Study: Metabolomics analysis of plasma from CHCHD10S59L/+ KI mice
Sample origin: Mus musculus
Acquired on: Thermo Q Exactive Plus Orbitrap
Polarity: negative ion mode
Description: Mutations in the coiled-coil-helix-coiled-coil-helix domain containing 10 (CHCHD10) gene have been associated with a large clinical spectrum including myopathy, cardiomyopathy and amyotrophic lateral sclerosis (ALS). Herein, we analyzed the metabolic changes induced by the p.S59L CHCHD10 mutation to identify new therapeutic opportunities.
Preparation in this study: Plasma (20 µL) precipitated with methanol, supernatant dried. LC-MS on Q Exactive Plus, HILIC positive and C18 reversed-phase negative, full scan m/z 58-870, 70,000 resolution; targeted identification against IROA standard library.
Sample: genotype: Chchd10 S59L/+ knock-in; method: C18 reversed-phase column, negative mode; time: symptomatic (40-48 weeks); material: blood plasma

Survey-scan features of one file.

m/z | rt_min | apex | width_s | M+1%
351.255 | 14.53 | 5.7e6 | 3 | 23
305.249 | 14.53 | 2.4e6 | 3 | 20
446.907 | 14.53 | 1.1e6 | 7 | 10
144.923 | 14.54 | 3.0e6 | 6 | 1
378.919 | 14.54 | 2.0e6 | 7 | -
117.918 | 14.54 | 1.7e6 | 3 | -
479.195 | 14.58 | 1.2e6 | 5 | 22
381.174 | 14.59 | 1.0e7 | 3 | 23
553.199 | 14.59 | 1.1e6 | 5 | -
281.249 | 14.59 | 3.1e7 | 3 | 19
349.237 | 14.59 | 5.7e6 | 4 | 20
417.224 | 14.59 | 4.5e6 | 4 | 20
411.207 | 14.59 | 2.0e6 | 5 | 23
485.212 | 14.59 | 1.9e6 | 5 | 22
327.255 | 14.59 | 1.1e6 | 3 | 18
355.265 | 14.60 | 1.4e6 | 2 | 26
294.183 | 14.65 | 1.7e6 | 24 | -
361.167 | 14.65 | 1.1e6 | 24 | 19
293.180 | 14.66 | 1.1e7 | 26 | -
331.265 | 14.67 | 2.7e6 | 2 | 22
117.918 | 14.76 | 1.8e6 | 16 | -
327.255 | 14.78 | 2.4e6 | 3 | 23
353.270 | 14.92 | 2.5e6 | 2 | 24
144.923 | 15.00 | 2.8e6 | 106 | -
283.265 | 15.07 | 2.3e6 | 3 | 21
383.190 | 15.07 | 1.3e6 | 2 | 25
447.135 | 15.08 | 3.1e6 | 15 | -
309.281 | 15.19 | 1.1e6 | 3 | 20
325.185 | 15.23 | 3.3e6 | 42 | -
355.286 | 15.37 | 1.1e6 | 2 | 30
666.061 | 15.39 | 4.5e6 | 63 | -
667.063 | 15.54 | 2.1e6 | 57 | -
564.345 | 15.55 | 2.1e6 | 2 | 37
457.373 | 15.79 | 5.3e6 | 6 | 32
337.206 | 15.90 | 2.3e6 | 31 | -
535.386 | 16.06 | 1.4e6 | 57 | -
84.989 | 16.27 | 9.6e5 | 1 | -
519.391 | 16.38 | 1.2e6 | 3 | 32
582.511 | 16.44 | 1.1e6 | 2 | 45
530.271 | 16.44 | 2.7e6 | 2 | 38
486.281 | 16.44 | 1.6e6 | 2 | 27
550.405 | 16.44 | 1.1e6 | 2 | 23
115.920 | 16.45 | 1.3e8 | 2 | -
130.943 | 16.45 | 2.8e7 | 2 | 1
116.920 | 16.45 | 1.4e7 | 2 | 7
113.925 | 16.45 | 6.4e6 | 2 | -
117.918 | 16.45 | 3.8e6 | 2 | -
132.922 | 16.45 | 3.4e6 | 2 | -
131.943 | 16.45 | 2.8e6 | 2 | 9
485.274 | 16.45 | 2.4e6 | 2 | -
381.232 | 16.45 | 1.8e6 | 2 | -
128.949 | 16.45 | 1.3e6 | 2 | -
